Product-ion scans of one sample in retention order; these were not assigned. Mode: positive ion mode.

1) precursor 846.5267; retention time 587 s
+++ > 40 %: 146.9842,595.4666,719.4747,778.5325,779.5408
++ 10–40 %: 158.9641,226.9514,573.4724,719.4387,720.4641

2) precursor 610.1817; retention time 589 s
+++ > 40 %: 167.0567,239.0942,285.0090,299.0600,355.0681
++ 10–40 %: 240.0981,303.0204,356.0667,357.0656,418.9917

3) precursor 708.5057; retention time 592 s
+++ > 40 %: 495.2586,551.3253,607.3654,607.3952
++ 10–40 %: 439.2002,496.2666,552.3293,608.3967,639.4971,663.4502

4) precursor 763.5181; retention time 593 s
+++ > 40 %: 184.0735
++ 10–40 %: 101.0735,102.1301,164.0112,621.4841
+ ≤ 10 %: 102.0939,185.0821,226.9507,313.2753,622.5002

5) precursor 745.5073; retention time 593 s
+++ > 40 %: 184.0742
++ 10–40 %: 185.0706,200.9507,605.5499,685.4380,686.4482
+ ≤ 10 %: 97.0485,135.0066,601.4963,617.5211

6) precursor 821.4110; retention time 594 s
+++ > 40 %: 685.4380,686.4346
++ 10–40 %: 146.9815,158.9672,184.0680,226.9524,639.5382,687.4362
+ ≤ 10 %: 752.5368,763.4742

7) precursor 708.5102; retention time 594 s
+++ > 40 %: 495.2592,496.2690,551.3239,552.3303,607.3910,608.3859,663.4600
++ 10–40 %: 184.0768,439.1902,663.3933

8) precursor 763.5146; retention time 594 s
+++ > 40 %: 184.0749
++ 10–40 %: 101.0736,102.1311,621.4841
+ ≤ 10 %: 120.9708,146.9816,164.0069,185.0731,581.4751,599.5104

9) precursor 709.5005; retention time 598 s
+++ > 40 %: 641.5129,642.5160
++ 10–40 %: 325.2134,439.2027,495.2626,551.2900,551.3275,607.4008,643.5211,663.4513

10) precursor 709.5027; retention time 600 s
+++ > 40 %: 641.5149,642.4992
++ 10–40 %: 551.2867,551.3231,607.3925,643.5082
+ ≤ 10 %: 176.0672,495.2587,640.5594,663.4270

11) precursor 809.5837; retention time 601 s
+++ > 40 %: 146.9821,184.0748
++ 10–40 %: 603.5341,625.5140,749.5092
+ ≤ 10 %: 185.0746,622.4979,626.5156,750.5229,809.5807

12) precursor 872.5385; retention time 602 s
+++ > 40 %: 146.9847,621.4785,804.5458,805.5494
++ 10–40 %: 619.4689,622.4768,745.4732,746.4906,806.5647,808.5912

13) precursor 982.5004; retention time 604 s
+++ > 40 %: 146.9829,226.9484,778.5457
++ 10–40 %: 158.9651,421.2408,596.4601,719.4590,778.4503,779.5331,782.5814

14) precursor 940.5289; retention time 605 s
+++ > 40 %: 146.9849,804.5516
++ 10–40 %: 226.9469,621.4967,622.4842,745.4698,804.4388,805.5595,806.5601,808.5836

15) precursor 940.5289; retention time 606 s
+++ > 40 %: 146.9816,226.9515,804.5485
++ 10–40 %: 158.9672,621.4860,622.4922,745.4746,746.4833,805.5563,806.5704

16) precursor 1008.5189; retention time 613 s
+++ > 40 %: 226.9512,804.5578
++ 10–40 %: 146.9896,158.9623,621.4915,745.4709,746.4744,802.5263,805.5383,808.5929

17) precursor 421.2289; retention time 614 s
+++ > 40 %: 146.9813,221.0560,321.1421,421.2285
++ 10–40 %: 141.0914,203.0441
+ ≤ 10 %: 158.9643,217.0882,321.0697,322.1452

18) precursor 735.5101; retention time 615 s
+++ > 40 %: 667.5275,668.5267
++ 10–40 %: 669.5269
+ ≤ 10 %: 184.0693,185.0806,226.9535,270.9605,602.5464,667.3520,667.3857

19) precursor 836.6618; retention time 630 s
+++ > 40 %: 184.0759,836.6647
++ 10–40 %: 146.9813,226.9126,226.9521,651.5331,710.5070,778.5313,834.5742,834.6185

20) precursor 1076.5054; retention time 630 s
+++ > 40 %: 804.5526,805.5662
++ 10–40 %: 146.9866,226.9501,621.4648,745.4752,806.5662,808.6050
+ ≤ 10 %: 599.5142,778.5179

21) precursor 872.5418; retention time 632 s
+++ > 40 %: 146.9838,621.4831,804.5481
++ 10–40 %: 599.5002,622.4852,745.4789,746.4877,805.4971,805.5590,808.5773

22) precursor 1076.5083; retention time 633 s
+++ > 40 %: 804.5516,805.5609
++ 10–40 %: 146.9838,226.9525,621.4623,622.4927,745.4728,746.4804,806.5582,808.5571

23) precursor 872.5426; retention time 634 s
+++ > 40 %: 146.9847,621.4847,745.4821,804.5547
++ 10–40 %: 622.4869,746.4539,805.5452,806.5534,868.6904,869.6760

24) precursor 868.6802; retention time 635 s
+++ > 40 %: 146.9832,621.4822,745.4686,804.5517,868.6886
++ 10–40 %: 226.9541,599.4965,619.4896,622.4709
+ ≤ 10 %: 802.5601

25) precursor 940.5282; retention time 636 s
+++ > 40 %: 146.9821,621.4810,745.4760,804.5560,805.5591
++ 10–40 %: 622.4846,746.4832,808.5890,868.6884,869.6954

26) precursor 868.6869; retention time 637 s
+++ > 40 %: 146.9834,621.4848,745.4790,804.5530,868.6838
++ 10–40 %: 805.5576
+ ≤ 10 %: 226.9417,599.5055,622.5009,802.5366

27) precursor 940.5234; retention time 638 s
+++ > 40 %: 146.9830,745.4714,804.5483,805.5546
++ 10–40 %: 599.4958,621.4786,806.5580,808.5939,868.6909,869.6932

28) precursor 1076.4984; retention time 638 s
+++ > 40 %: 804.5505,805.5552
++ 10–40 %: 146.9862,226.9573,621.4882,745.4929,804.4280,806.5421,808.5877,869.6871

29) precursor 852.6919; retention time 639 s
+++ > 40 %: 852.6942
++ 10–40 %: 146.9858,783.5750
+ ≤ 10 %: 226.9384,577.5140,599.5037,671.5054,672.4999,782.5594,784.5560

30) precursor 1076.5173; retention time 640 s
+++ > 40 %: 804.5510,805.5641
++ 10–40 %: 146.9878,226.9467,621.4772,745.4577,746.4980,806.5823,868.6697,869.6928

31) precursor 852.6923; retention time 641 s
+++ > 40 %: 852.6902
++ 10–40 %: 146.9851,599.4972,723.4761,782.5606
+ ≤ 10 %: 226.9494,780.5400,783.5818,784.4526,784.5039

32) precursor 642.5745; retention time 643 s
+++ > 40 %: 642.5707
+ ≤ 10 %: 135.0064,176.0609,226.9488,282.2837,283.2615,284.2541,299.1160,312.2946,640.5416

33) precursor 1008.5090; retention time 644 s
+++ > 40 %: 804.5414,805.5592
++ 10–40 %: 146.9824,226.9498,621.4468,621.4874,745.4719,806.5519,868.6769,869.6887

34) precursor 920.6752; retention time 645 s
+++ > 40 %: 852.6886
++ 10–40 %: 146.9848,599.5019,778.5098,782.5508,852.6107,853.6974,854.5623,854.6910
+ ≤ 10 %: 853.5837

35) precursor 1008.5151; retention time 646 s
+++ > 40 %: 804.5541,805.5596
++ 10–40 %: 146.9834,226.9524,745.4510,745.4755,746.4936,805.5117,868.6932,869.6791

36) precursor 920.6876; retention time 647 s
+++ > 40 %: 852.6871,853.6995
++ 10–40 %: 146.9824,226.9561,599.5095,723.4943,782.5786,784.4906,852.6207,854.7112

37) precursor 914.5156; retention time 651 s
+++ > 40 %: 146.9819,595.4629,719.4563,778.5385,779.5464,850.6763
++ 10–40 %: 226.9435,720.4588,778.4404,780.5533

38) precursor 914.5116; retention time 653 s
+++ > 40 %: 146.9831,595.4607,719.4683,778.5356,779.5419,850.6657
++ 10–40 %: 226.9493,596.4703,850.5751,851.6716

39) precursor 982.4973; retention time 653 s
+++ > 40 %: 719.4653,778.5325,779.5514,850.6877
++ 10–40 %: 146.9853,226.9408,595.4629,596.4793,780.5411,782.5723

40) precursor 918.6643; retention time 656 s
+++ > 40 %: 146.9852,850.6755,851.6812
++ 10–40 %: 158.9601,226.9500,720.4776,778.5355,779.5292,852.6810,853.6857

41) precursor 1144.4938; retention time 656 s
+++ > 40 %: 804.5479,805.5678
++ 10–40 %: 146.9874,226.9484,745.4747,804.4319,805.5202,806.4699,806.5605,808.5842

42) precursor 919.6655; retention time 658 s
+++ > 40 %: 226.9517,850.6672,851.6768
++ 10–40 %: 146.9828,852.6785,853.6638
+ ≤ 10 %: 599.4971,779.5454,852.6118,853.7074

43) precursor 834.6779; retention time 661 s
+++ > 40 %: 834.6805
++ 10–40 %: 146.9792,184.0749,226.9458
+ ≤ 10 %: 595.4723,647.4937,649.5225,651.5056,652.5264,778.5698

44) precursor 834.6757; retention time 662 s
+++ > 40 %: 834.6760
++ 10–40 %: 146.9840,158.9649,184.0726,226.9505,651.5023
+ ≤ 10 %: 135.0074,362.9236,647.4793,775.5217

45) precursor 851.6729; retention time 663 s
+++ > 40 %: 851.6721
++ 10–40 %: 146.9798,158.9637,226.9516,484.3099,671.4901,723.4962,779.5375,782.5682
+ ≤ 10 %: 784.4833

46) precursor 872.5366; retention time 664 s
+++ > 40 %: 146.9835,621.4830,745.4688,804.5492,805.5543
++ 10–40 %: 599.5026,622.4880,746.4790,806.5693,808.5740

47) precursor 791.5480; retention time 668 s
+++ > 40 %: 184.0738
++ 10–40 %: 146.9850,656.5837,778.5457
+ ≤ 10 %: 185.0730,226.9595,607.4707,725.5494,731.4572,732.4476

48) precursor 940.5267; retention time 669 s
+++ > 40 %: 146.9845,621.4880,745.4761,804.5581,805.5566
++ 10–40 %: 226.9511,622.4927,746.4842,806.5552,808.5903

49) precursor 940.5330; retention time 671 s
+++ > 40 %: 146.9839,621.4876,745.4803,804.5553,805.5643
++ 10–40 %: 226.9512,622.4846,746.4810,806.5660,808.5827

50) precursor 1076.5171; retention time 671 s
+++ > 40 %: 804.5494,805.5535
++ 10–40 %: 146.9799,621.4842,745.4787,778.5203,805.4956
+ ≤ 10 %: 806.5674,808.5535,808.5908

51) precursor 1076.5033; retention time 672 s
+++ > 40 %: 804.5518
++ 10–40 %: 146.9854,621.4583,621.4819,745.4865,746.4841,805.4858,805.5571,806.5637,808.5823

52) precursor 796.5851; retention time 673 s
+++ > 40 %: 146.9837,184.0749
++ 10–40 %: 185.0742,591.5332,613.5196,737.5030,796.5822
+ ≤ 10 %: 164.9889,467.2597,726.5665

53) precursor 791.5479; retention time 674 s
+++ > 40 %: 184.0748
++ 10–40 %: 146.9821
+ ≤ 10 %: 185.0789,647.4968,656.6174,725.5704,731.4617,745.4794,778.5485,791.5485

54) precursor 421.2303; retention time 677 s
+++ > 40 %: 146.9837,221.0556,321.1442,421.2273
++ 10–40 %: 203.0431
+ ≤ 10 %: 141.0850,164.9883,222.0603,322.1495,323.1496

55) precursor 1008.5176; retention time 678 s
+++ > 40 %: 804.5501,805.5576
++ 10–40 %: 146.9824,621.4792,622.4828,745.4777,746.4781,806.5311
+ ≤ 10 %: 749.5154,808.5730

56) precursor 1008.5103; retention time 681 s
+++ > 40 %: 804.5496,805.5569
++ 10–40 %: 146.9826,621.4907,745.3753,745.4651,746.4881,778.5218,806.5645,808.5732

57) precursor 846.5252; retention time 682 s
+++ > 40 %: 146.9834,595.4623,719.4624,778.5342
++ 10–40 %: 573.4869,596.4670,599.4849,720.4623,779.5399,780.5438

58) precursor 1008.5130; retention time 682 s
+++ > 40 %: 804.5537,805.5590
++ 10–40 %: 146.9827,621.4839,622.4857,745.4753,746.4644,806.5637
+ ≤ 10 %: 226.9533,430.9173

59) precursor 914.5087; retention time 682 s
+++ > 40 %: 146.9842,595.4713,719.4619,778.5396,779.5378
++ 10–40 %: 226.9486,573.4827,596.4705,720.4625,780.5464

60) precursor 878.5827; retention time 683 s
+++ > 40 %: 146.9819,810.5972
++ 10–40 %: 625.5138,627.5278,749.5169,751.5202,808.5872,809.5723,810.4922,811.5623

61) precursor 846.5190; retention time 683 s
+++ > 40 %: 146.9835,595.4695,719.4592,778.5367
++ 10–40 %: 226.9476,573.4756,574.4803,596.4750,720.4673,779.5408

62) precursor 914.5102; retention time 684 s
+++ > 40 %: 146.9838,595.4682,719.4642,778.5306,779.5278
++ 10–40 %: 226.9538,573.4868,596.4764,720.4629,780.5607

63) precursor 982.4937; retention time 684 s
+++ > 40 %: 719.4597,778.5326,779.5312
++ 10–40 %: 146.9834,226.9520,595.4609,720.4723,780.4987,780.5463,806.5575

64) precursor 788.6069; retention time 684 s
+++ > 40 %: 184.0732
++ 10–40 %: 146.9839,185.0749
+ ≤ 10 %: 164.0061,186.0777,226.9534,607.4381,647.4990,648.5079

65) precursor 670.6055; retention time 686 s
+++ > 40 %: 670.6064
++ 10–40 %: 311.2975,313.2988
+ ≤ 10 %: 135.0077,158.9506,284.2691,284.8480,291.1570,312.2564,667.6119

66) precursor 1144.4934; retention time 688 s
+++ > 40 %: 804.5491,805.5579
++ 10–40 %: 146.9819,226.9519,430.9192,746.4955,778.5305,806.5411,808.5795,872.5041

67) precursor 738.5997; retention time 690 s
+++ > 40 %: 670.6088,671.6116
++ 10–40 %: 184.0777,367.2409,670.4844,672.6077
+ ≤ 10 %: 158.9652,226.9279,671.5093,735.5110

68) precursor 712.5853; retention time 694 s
+++ > 40 %: 644.5916,645.5975
++ 10–40 %: 644.4587,646.5961
+ ≤ 10 %: 117.9689,158.9643,184.0785,438.1950,644.4270,652.4100

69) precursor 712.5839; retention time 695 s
+++ > 40 %: 644.5901,645.5922
++ 10–40 %: 644.4500,646.5858
+ ≤ 10 %: 135.0035,146.9857,184.0671,226.9371,645.4861,646.5337

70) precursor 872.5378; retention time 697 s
+++ > 40 %: 146.9826,621.4834,745.4765,804.5477,805.5519
++ 10–40 %: 599.4978,622.4876,746.4815,806.5543,808.5692

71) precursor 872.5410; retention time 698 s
+++ > 40 %: 146.9808,621.4810,745.4819,804.5500,805.5518
++ 10–40 %: 599.5187,622.4912,746.4827,806.5555,808.5839

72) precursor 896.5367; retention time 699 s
+++ > 40 %: 146.9868,645.4779,646.4916,769.4874,828.5477,829.5551
++ 10–40 %: 146.9665,623.4903,770.4346,770.4728

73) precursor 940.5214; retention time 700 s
+++ > 40 %: 146.9831,621.4871,804.5472,805.5524
++ 10–40 %: 226.9536,599.5057,622.4647,745.4779,746.4759,806.5555

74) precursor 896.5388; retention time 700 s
+++ > 40 %: 146.9817,645.4786,646.4866,769.4723,828.5424,829.5604
++ 10–40 %: 623.4694,770.4392,770.4786,829.4995

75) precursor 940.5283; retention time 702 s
+++ > 40 %: 146.9837,621.4799,745.4808,804.5420,805.5561
++ 10–40 %: 226.9503,622.4831,745.4379,746.4842,806.5480

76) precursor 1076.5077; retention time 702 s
+++ > 40 %: 804.5567,805.5481
++ 10–40 %: 146.9808,226.9527,621.4818,745.4796,746.4848,804.4617,806.5573
+ ≤ 10 %: 778.4984

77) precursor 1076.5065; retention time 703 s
+++ > 40 %: 804.5540,805.5644
++ 10–40 %: 146.9846,226.9548,621.4962,622.4866,745.4889,804.4047,806.5314,828.5577

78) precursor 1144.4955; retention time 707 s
+++ > 40 %: 804.5474
++ 10–40 %: 621.4528,621.4847,745.4777,778.5342,805.5614,806.5742,810.6024,829.5467,872.5545

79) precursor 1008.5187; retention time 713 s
+++ > 40 %: 804.5530,805.5601
++ 10–40 %: 146.9848,621.4915,622.4941,745.4727,746.4734,805.5150,806.5571,828.5543

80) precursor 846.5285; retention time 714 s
+++ > 40 %: 146.9841,595.4657,719.4592,778.5421
++ 10–40 %: 573.4876,596.4691,720.4611,721.4666,779.5526
+ ≤ 10 %: 597.4800

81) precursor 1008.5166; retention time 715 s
+++ > 40 %: 804.5499,805.5602
++ 10–40 %: 146.9855,621.4897,622.4847,745.4690,746.4816,778.5424,804.4182,806.5607

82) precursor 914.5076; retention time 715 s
+++ > 40 %: 146.9831,595.4705,719.4638,778.5414
++ 10–40 %: 573.4793,596.4781,720.4689,779.5337,780.5374,828.5439

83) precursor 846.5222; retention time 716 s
+++ > 40 %: 146.9823,595.4677,719.4663,778.5291
++ 10–40 %: 573.4813,596.4655,719.4090,720.4540,779.5392,780.5473

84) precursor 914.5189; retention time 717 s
+++ > 40 %: 146.9836,595.4692,719.4597,778.5217,779.5437
++ 10–40 %: 226.9524,596.4637,720.4689,779.4564,780.5451

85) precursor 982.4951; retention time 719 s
+++ > 40 %: 146.9829,778.5441,779.5353
++ 10–40 %: 226.9586,595.4643,645.4707,719.4620,780.5406,804.5674,828.5424

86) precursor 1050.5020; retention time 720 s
+++ > 40 %: 778.5377,779.5389
++ 10–40 %: 146.9830,226.9546,595.4426,719.4576,778.4671,804.5096,804.5580,828.5473

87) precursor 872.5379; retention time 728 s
+++ > 40 %: 146.9836,621.4833,745.4684,804.5507,805.5529
++ 10–40 %: 599.5061,622.4772,746.4740,806.5549
+ ≤ 10 %: 623.4848

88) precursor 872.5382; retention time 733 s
+++ > 40 %: 146.9828,621.4828,745.4756,804.5483,805.5540
++ 10–40 %: 599.4993,622.4853,746.4805,806.5612
+ ≤ 10 %: 600.5030

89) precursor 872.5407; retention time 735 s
+++ > 40 %: 146.9838,621.4856,745.4787,804.5526,805.5574
++ 10–40 %: 226.9542,599.5045,622.4872,746.4838,806.5637

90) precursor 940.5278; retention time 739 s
+++ > 40 %: 621.4838,745.4832,804.5521,805.5524
++ 10–40 %: 146.9842,622.4479,622.4880,745.4119,746.4780,806.5667

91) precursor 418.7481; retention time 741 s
+++ > 40 %: 163.0169,184.0740,335.1607,359.1662
++ 10–40 %: 125.0038,185.0110,189.0061,333.1444,355.1890,360.1704

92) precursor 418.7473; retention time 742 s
+++ > 40 %: 163.0153,184.0750,359.1636
++ 10–40 %: 125.0026,181.0263,185.0142,189.0058,227.0391,335.1648,355.1959

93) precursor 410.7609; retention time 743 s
+++ > 40 %: 337.2043,343.1912,361.2007
++ 10–40 %: 125.0019,163.0179,184.0762,339.2214,344.2000,362.2032
+ ≤ 10 %: 216.9783

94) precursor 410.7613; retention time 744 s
+++ > 40 %: 337.2037,343.1925,361.2077
++ 10–40 %: 163.0179,184.0760,319.1928,335.1930,339.2211,344.1939,362.2064

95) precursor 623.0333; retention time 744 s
+++ > 40 %: 477.9885,540.0049,623.0291
++ 10–40 %: 393.9677,413.9822,415.9731,455.9882,475.9961,541.0068,558.0144

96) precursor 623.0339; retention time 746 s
+++ > 40 %: 540.0081,623.0339
++ 10–40 %: 331.9551,393.9690,413.9786,415.9725,455.9883,475.9902,477.9895,558.0182

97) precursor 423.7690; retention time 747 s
+++ > 40 %: 184.0724,355.1904,361.2023,367.1888,369.2090
++ 10–40 %: 125.0038,163.0185,331.2171,343.1911,421.2199

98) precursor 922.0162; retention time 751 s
+++ > 40 %: 922.0157
++ 10–40 %: 301.1393
+ ≤ 10 %: 135.0009,184.0592,184.0848,204.0411,272.0374,301.0836,411.7867,622.0464

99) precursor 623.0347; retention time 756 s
+++ > 40 %: 540.0047,623.0335
++ 10–40 %: 393.9691,413.9754,415.9707,455.9869,475.9912,477.9872,541.0095,558.0150

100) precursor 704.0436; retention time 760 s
+++ > 40 %: 184.0713,644.0126
++ 10–40 %: 643.9309,645.0145
+ ≤ 10 %: 104.1136,185.0738,446.0648,483.8146,579.7928,608.1019

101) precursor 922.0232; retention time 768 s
+++ > 40 %: 922.0156
+ ≤ 10 %: 135.0040,301.1315,302.1518,304.2540,421.2243,622.0248,677.9998,789.9609,790.0040

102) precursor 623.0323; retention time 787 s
+++ > 40 %: 540.0060,623.0302
++ 10–40 %: 393.9686,413.9741,415.9706,455.9861,475.9927,477.9888,541.0092,558.0155

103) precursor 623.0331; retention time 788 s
+++ > 40 %: 540.0067,623.0316
++ 10–40 %: 331.9547,393.9691,413.9777,415.9725,455.9875,475.9938,477.9903,558.0172

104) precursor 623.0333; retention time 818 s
+++ > 40 %: 540.0056,623.0312
++ 10–40 %: 331.9534,393.9699,413.9765,415.9729,455.9869,475.9935,477.9884,558.0170

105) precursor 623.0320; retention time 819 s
+++ > 40 %: 540.0054,623.0320
++ 10–40 %: 393.9699,413.9765,415.9709,455.9853,475.9931,477.9878,541.0093,558.0180

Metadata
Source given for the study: animalia
Acquired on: maXis
Preparation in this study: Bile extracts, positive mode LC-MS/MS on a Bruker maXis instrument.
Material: bile
Method: positive mode LC-MS/MS, maXis
Project: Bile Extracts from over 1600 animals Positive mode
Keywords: Bile Acids, Animals, Bile Salts
